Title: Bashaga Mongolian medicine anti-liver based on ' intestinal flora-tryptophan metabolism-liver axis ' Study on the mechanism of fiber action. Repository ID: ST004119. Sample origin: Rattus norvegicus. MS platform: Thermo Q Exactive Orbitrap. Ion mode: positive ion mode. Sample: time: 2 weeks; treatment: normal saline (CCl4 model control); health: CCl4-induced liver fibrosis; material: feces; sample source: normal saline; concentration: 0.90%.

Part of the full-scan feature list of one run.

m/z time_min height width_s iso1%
113.0173 2.95 1.5e5 24 -
180.1023 2.99 1.2e6 9 -
247.1081 2.99 7.2e5 11 -
321.1450 2.99 5.0e5 15 -
276.1268 2.99 4.3e5 11 -
288.1923 2.99 4.0e5 9 -
307.1659 2.99 2.6e5 28 -
202.0866 2.99 2.3e5 15 -
337.1761 2.99 2.2e5 26 -
232.1548 2.99 2.1e5 11 -
301.1194 2.99 2.1e5 11 -
144.0811 3.03 1.3e6 17 -
263.1391 3.03 1.1e6 13 -
326.1713 3.03 4.8e5 13 -
100.5106 3.03 3.0e5 85 -
111.5222 3.03 2.1e5 24 -
351.1552 3.03 1.7e5 15 -
278.1965 3.06 2.1e6 17 14
377.1460 3.06 1.2e6 9 -
302.1965 3.06 1.2e6 6 -
387.1564 3.06 9.3e5 6 -
164.0708 3.06 8.6e5 11 -
262.1189 3.06 7.1e5 17 -
315.1684 3.06 6.8e5 15 -
349.1762 3.06 6.7e5 13 -
239.1393 3.06 6.0e5 13 -
285.1237 3.06 5.5e5 11 -
234.1336 3.06 5.4e5 13 -
229.0976 3.06 5.3e5 6 -
107.0735 3.06 5.1e5 6 -
333.1812 3.06 4.6e5 11 -
359.2285 3.06 4.5e5 11 -
498.2812 3.06 3.9e5 15 -
305.1503 3.06 3.2e5 30 -
211.1695 3.06 2.8e5 13 -
342.2393 3.06 2.8e5 11 -
261.1238 3.06 2.2e5 24 -
255.1707 3.06 2.0e5 28 -
333.1452 3.06 1.6e5 24 -
138.0552 3.10 2.4e6 8 -
461.2285 3.10 2.0e6 11 -
307.9854 3.10 1.7e6 8 -
114.0918 3.10 1.6e6 11 -
344.0330 3.10 1.2e6 8 -
158.0967 3.10 1.1e6 9 -
148.0395 3.10 9.9e5 8 -
173.5395 3.10 9.6e5 8 -
577.2339 3.10 9.3e5 9 -
161.0474 3.10 8.9e5 8 -
438.2391 3.10 7.3e5 6 -
214.0865 3.10 7.0e5 9 -
335.1714 3.10 6.8e5 9 -
349.0119 3.10 6.4e5 8 -
211.1442 3.10 6.2e5 11 -
248.1396 3.10 5.7e5 9 -
343.0252 3.10 5.6e5 8 -
302.2078 3.10 5.5e5 28 -
195.9938 3.10 5.3e5 56 -
289.1185 3.10 5.2e5 13 -
251.1755 3.10 5.0e5 17 -
247.1444 3.10 4.9e5 11 -
136.0395 3.10 4.9e5 6 -
313.1627 3.10 4.6e5 11 -
330.2388 3.10 4.4e5 8 -
355.2230 3.10 4.0e5 15 -
342.2026 3.10 3.9e5 19 -
241.1075 3.10 3.3e5 23 -
345.1449 3.10 2.1e5 11 -
236.1648 3.10 1.7e5 13 -
136.0219 3.13 1.9e5 17 -
279.1706 3.17 1.9e6 13 -
520.2816 3.17 1.8e6 6 -
382.1316 3.17 1.0e6 9 -
225.1487 3.17 9.4e5 11 -
354.1451 3.17 9.3e5 9 -
274.1076 3.17 8.8e5 9 -
459.2128 3.17 8.7e5 11 -
207.1383 3.17 7.7e5 11 -
375.1919 3.17 6.7e5 11 -
161.1327 3.17 5.5e5 9 -
381.1907 3.17 5.3e5 11 -
178.0501 3.17 5.1e5 13 -
289.1550 3.17 4.8e5 21 -
433.3280 3.17 3.2e5 30 -
152.9952 3.20 1.8e6 66 -
243.1230 3.20 1.6e6 9 -
309.1810 3.20 1.6e6 9 19
222.0764 3.20 1.0e6 9 -
392.2181 3.20 1.0e6 8 -
283.1157 3.20 9.1e5 11 -
344.2547 3.20 7.3e5 9 -
363.1553 3.20 4.6e5 11 -
234.1492 3.20 4.3e5 13 -
336.1920 3.20 3.8e5 11 -
322.2016 3.20 3.5e5 13 -
326.2074 3.20 2.9e5 17 -
312.1809 3.20 2.5e5 15 -
166.9834 3.20 2.3e5 41 -
368.2433 3.20 2.3e5 15 -
329.2114 3.20 2.1e5 13 -
303.1344 3.20 1.7e5 28 -
282.1339 3.24 1.6e6 8 -
637.2872 3.24 6.3e5 8 -
269.1371 3.24 6.1e5 13 -
173.1328 3.24 4.3e5 54 -
318.1819 3.24 3.4e5 8 -
167.9822 3.24 2.5e5 45 -
459.1635 3.24 2.1e5 11 -
336.2384 3.27 2.4e6 11 -
566.4284 3.27 1.9e6 6 33
411.2859 3.27 1.9e6 19 23
413.3017 3.27 1.8e6 11 -
267.1208 3.27 1.7e6 11 -
144.1750 3.27 1.7e6 8 -
251.1645 3.27 1.7e6 19 19
177.1278 3.27 1.7e6 8 -
462.2891 3.27 1.6e6 8 -
181.1227 3.27 1.3e6 8 -
475.3391 3.27 1.2e6 8 -
131.0858 3.27 1.1e6 21 -
149.1329 3.27 8.9e5 11 -
149.0964 3.27 8.4e5 21 -
150.0587 3.27 7.9e5 8 -
250.1806 3.27 7.9e5 11 -
405.2254 3.27 6.0e5 8 -
417.1570 3.27 6.0e5 11 -
409.2700 3.27 5.5e5 15 -
667.2981 3.27 5.4e5 11 -
248.1649 3.27 4.9e5 13 -
283.2017 3.27 4.7e5 15 -
225.1236 3.27 4.6e5 13 -
254.0484 3.27 4.1e5 8 -
147.0807 3.27 4.0e5 19 -
107.0861 3.27 3.9e5 32 -
353.2075 3.27 3.5e5 17 -
111.9849 3.27 3.5e5 157 -
117.0704 3.27 3.5e5 45 -
482.2869 3.27 3.5e5 21 -
429.2470 3.27 3.2e5 13 -
105.0705 3.27 3.0e5 21 -
415.2678 3.27 2.8e5 32 -
155.9875 3.27 2.4e5 43 -
129.0703 3.27 2.2e5 19 -
309.1320 3.27 2.2e5 21 -
132.0810 3.27 2.0e5 13 -
208.0971 3.27 1.7e5 13 -
193.0068 3.27 1.5e5 32 -
133.1015 3.31 1.8e6 17 17
484.3025 3.31 1.5e6 11 23
147.1171 3.31 1.1e6 11 -
252.1598 3.31 1.0e6 11 -
385.2206 3.31 9.8e5 13 -
466.2919 3.31 6.0e5 17 -
175.1121 3.31 5.7e5 21 -
167.1070 3.31 5.5e5 26 -
297.1450 3.31 5.1e5 11 -
221.0813 3.31 4.6e5 17 -
135.0807 3.31 4.2e5 56 -
165.1277 3.31 3.6e5 38 -
268.1549 3.31 3.3e5 13 -
311.1599 3.31 3.1e5 13 -
125.0601 3.31 2.8e5 21 -
549.2924 3.31 2.6e5 15 -
169.1227 3.31 1.8e5 13 -
128.0499 3.34 1.8e6 13 -
287.0117 3.34 1.5e6 8 -
164.5230 3.34 1.3e6 8 -
401.1600 3.34 1.3e6 13 -
256.1183 3.34 8.3e5 11 -
324.0896 3.34 7.4e5 11 -
151.1121 3.34 6.0e5 21 -
169.0764 3.34 5.0e5 17 -
191.0706 3.34 5.0e5 15 -
283.1546 3.34 4.6e5 26 -
260.2223 3.34 4.1e5 8 -
205.1227 3.34 3.5e5 58 -
459.3440 3.34 3.4e5 17 -
237.0762 3.34 3.4e5 11 -
153.0913 3.34 3.2e5 71 -
235.1080 3.38 2.3e6 8 -
179.1070 3.38 1.7e6 11 -
225.1125 3.38 1.7e6 8 -
338.0688 3.38 1.6e6 8 -
249.1126 3.38 1.4e6 11 -
196.0171 3.38 1.2e6 62 -
207.1019 3.38 8.8e5 13 -
209.1540 3.38 8.0e5 13 -
165.0914 3.38 7.5e5 11 -
227.1644 3.38 6.3e5 11 -
302.5653 3.38 5.9e5 8 -
161.0964 3.38 5.7e5 28 -
265.1439 3.38 5.6e5 34 -
189.0913 3.38 4.6e5 26 -
223.1332 3.38 4.1e5 32 -
363.2171 3.38 3.8e5 47 -
223.0968 3.38 3.4e5 26 -
163.1483 3.38 3.4e5 19 -
155.1069 3.38 2.6e5 38 -
195.1019 3.38 2.4e5 43 -
349.2377 3.42 2.1e6 13 22
221.1539 3.42 2.0e6 11 -
394.2801 3.42 1.9e6 8 -
450.2967 3.42 1.5e6 11 -
119.0860 3.42 1.4e6 15 -
205.1591 3.42 1.4e6 11 -
187.1485 3.42 1.2e6 9 -
249.0761 3.42 1.1e6 6 -
673.2851 3.42 1.1e6 8 -
177.1641 3.42 1.1e6 13 -
231.1383 3.42 1.1e6 11 -
145.1015 3.42 1.0e6 21 -
237.1488 3.42 1.0e6 43 -
158.1906 3.42 1.0e6 11 -
275.0554 3.42 8.6e5 8 -
255.1594 3.42 8.4e5 21 -
193.0499 3.42 7.2e5 9 -
235.1332 3.42 6.8e5 43 -
470.2654 3.42 6.8e5 8 -
379.3063 3.42 6.7e5 11 -
446.2946 3.42 6.6e5 9 -
419.1707 3.42 6.1e5 11 -
137.0963 3.42 6.1e5 38 -
138.9956 3.42 5.6e5 105 -
175.1484 3.42 5.5e5 15 -
401.2879 3.42 5.4e5 8 -
297.1693 3.42 5.3e5 47 -
289.1801 3.42 5.0e5 47 -
255.2110 3.42 4.9e5 19 -
330.2642 3.42 4.9e5 26 -
374.2443 3.42 4.6e5 11 -
532.2695 3.42 4.5e5 13 -
271.0967 3.42 4.5e5 9 -
401.1238 3.42 4.4e5 8 -
285.1700 3.42 3.7e5 11 -
214.2169 3.42 3.5e5 13 -
185.1328 3.42 3.3e5 43 -
191.1433 3.42 3.2e5 36 -
193.1590 3.42 3.1e5 26 -
293.1861 3.42 3.1e5 28 -
195.1748 3.42 2.9e5 8 -
489.3074 3.42 2.8e5 11 -
347.1857 3.42 2.4e5 11 -
337.1632 3.42 2.3e5 26 -
280.1912 3.42 2.2e5 23 -
157.1015 3.42 2.2e5 15 -
219.0655 3.45 2.2e6 11 -
415.3176 3.45 1.3e6 30 27
175.0757 3.45 1.2e6 11 -
341.1024 3.45 1.1e6 11 -
241.1800 3.45 7.9e5 9 -
390.2852 3.45 7.9e5 11 -
303.1705 3.45 7.3e5 13 -
346.2590 3.45 6.2e5 11 -
116.1075 3.45 5.8e5 9 -
299.1850 3.45 3.0e5 28 -
111.5222 3.45 2.8e5 19 -
496.3064 3.49 7.8e5 23 -
331.1181 3.49 7.5e5 15 -
367.0818 3.49 6.6e5 6 -
253.1437 3.49 6.2e5 43 -
365.1956 3.49 5.1e5 32 -
591.3182 3.49 4.8e5 11 -
435.2862 3.49 4.0e5 21 -
428.2652 3.49 1.8e5 9 -
281.1175 3.52 1.8e6 9 -
389.1599 3.52 1.6e6 11 -
313.2375 3.52 7.6e5 17 -
349.2587 3.52 7.5e5 15 -
371.2419 3.52 6.5e5 19 -
326.2693 3.52 6.2e5 9 -
371.1129 3.52 6.1e5 28 -
335.1856 3.52 4.7e5 11 -
271.1542 3.52 4.1e5 34 -
226.1078 3.52 3.4e5 17 -
305.1863 3.56 2.1e6 13 -
110.5223 3.56 2.0e6 58 -
109.0229 3.56 1.6e6 49 -
195.0656 3.56 1.6e6 11 -
229.1438 3.56 1.0e6 13 -
407.1706 3.56 7.1e5 15 -
331.2482 3.56 6.9e5 15 -
383.2049 3.56 6.9e5 23 -
241.1436 3.56 6.3e5 17 -
273.1682 3.56 5.9e5 11 -
288.2172 3.56 5.2e5 13 -
323.1969 3.56 4.1e5 21 -
416.3010 3.56 1.9e5 9 -
359.1492 3.59 1.5e6 8 -
151.0757 3.59 1.5e6 11 -
439.3174 3.59 1.2e6 17 -
406.2341 3.59 1.0e6 8 -
341.1389 3.59 9.3e5 8 -
235.0967 3.59 9.0e5 11 -
134.0603 3.59 8.0e5 11 -
651.2940 3.59 7.8e5 11 -
530.3154 3.59 7.7e5 11 -
251.1281 3.59 7.2e5 15 -
307.1906 3.59 6.9e5 34 -
281.1750 3.59 5.8e5 36 -
427.2315 3.59 4.6e5 28 -
430.3167 3.59 4.3e5 8 -
177.0913 3.59 4.2e5 51 -
448.2803 3.59 4.1e5 9 -
432.2958 3.59 3.4e5 9 -
295.1535 3.59 3.4e5 36 -
123.0808 3.59 2.8e5 53 -
407.2051 3.59 2.5e5 28 -
237.1852 3.63 2.2e6 11 -
291.1957 3.63 2.2e6 45 20
435.1655 3.63 2.0e6 9 -
417.1548 3.63 1.7e6 9 -
347.2432 3.63 1.2e6 11 -
286.1441 3.63 1.1e6 9 -
327.1595 3.63 1.0e6 11 -
247.1697 3.63 9.9e5 17 -
265.1801 3.63 9.6e5 17 -
345.1337 3.63 9.5e5 11 -
413.2516 3.63 8.3e5 17 -
398.3100 3.63 8.3e5 15 -
343.1181 3.63 5.5e5 15 -
453.2975 3.63 5.5e5 15 -
247.1332 3.63 5.2e5 34 -
323.1853 3.63 4.9e5 41 -
315.2322 3.63 4.3e5 11 -
273.2215 3.63 4.2e5 11 -
125.0965 3.63 4.2e5 19 -
399.2726 3.63 4.2e5 26 -
149.0600 3.63 4.0e5 41 -
312.2252 3.63 3.9e5 17 -
263.1282 3.63 3.8e5 17 -
217.1227 3.63 3.8e5 43 -
153.0549 3.63 3.5e5 54 -
463.3049 3.63 3.4e5 26 -
245.1539 3.63 3.3e5 30 -
409.2206 3.63 3.3e5 67 -
305.1752 3.63 3.1e5 32 -
449.3264 3.63 3.1e5 37 -
277.1437 3.63 2.9e5 38 -
419.2423 3.63 2.6e5 65 -
189.1276 3.63 2.5e5 58 -
311.1845 3.63 2.2e5 32 -
299.1280 3.66 2.1e6 11 -
422.2290 3.66 1.6e6 9 -
669.2518 3.66 1.5e6 9 -
905.3941 3.66 1.4e6 9 55
329.1388 3.66 1.2e6 11 -
321.1813 3.66 1.2e6 6 -
675.2890 3.66 1.1e6 11 45
476.3005 3.66 9.4e5 9 -
197.1176 3.66 8.6e5 9 -
319.2270 3.66 8.2e5 58 -
461.3005 3.66 6.5e5 13 -
442.7121 3.66 5.9e5 17 -
233.0811 3.66 5.8e5 15 -
331.2271 3.66 5.6e5 15 -
417.2756 3.66 5.3e5 13 -
233.1176 3.66 5.1e5 13 -
283.1906 3.66 5.1e5 17 -
216.2325 3.66 5.0e5 9 -
375.2642 3.66 4.8e5 13 -
155.0705 3.66 4.6e5 32 -
341.1954 3.66 3.9e5 19 -
339.1800 3.66 3.5e5 26 -
313.2165 3.66 2.8e5 19 -
271.2059 3.66 2.7e5 58 -
563.3555 3.66 2.6e5 52 -
425.2153 3.66 2.4e5 15 -
465.3217 3.66 2.3e5 34 -
201.1278 3.66 2.2e5 26 -
653.3071 3.70 2.3e6 11 43
463.1843 3.70 1.4e6 9 -
424.1970 3.70 1.4e6 9 -
494.3112 3.70 1.2e6 9 -
421.3067 3.70 1.2e6 13 -
251.2009 3.70 1.1e6 13 -
219.1383 3.70 1.1e6 15 -
225.0760 3.70 1.1e6 13 -
419.2911 3.70 9.6e5 17 -
269.2114 3.70 9.3e5 15 -
359.2696 3.70 8.1e5 11 -
639.2420 3.70 7.7e5 11 -
321.2426 3.70 7.6e5 54 -
623.2100 3.70 7.0e5 9 -
467.2763 3.70 6.4e5 15 -
323.2582 3.70 6.1e5 24 -
315.1957 3.70 4.8e5 49 -
239.0553 3.70 4.8e5 13 -
133.0651 3.70 4.5e5 23 -
466.3288 3.70 4.3e5 9 -
161.0600 3.70 4.2e5 21 -
403.1394 3.70 4.2e5 9 -
385.2381 3.70 4.2e5 48 -
219.1745 3.70 3.6e5 69 -
433.2204 3.70 3.4e5 37 -
457.2951 3.70 3.3e5 58 -
123.1172 3.70 2.9e5 58 -
268.1546 3.70 2.9e5 9 -
435.2364 3.70 2.3e5 15 -
278.2199 3.70 2.1e5 15 -
367.2100 3.74 2.0e6 21 23
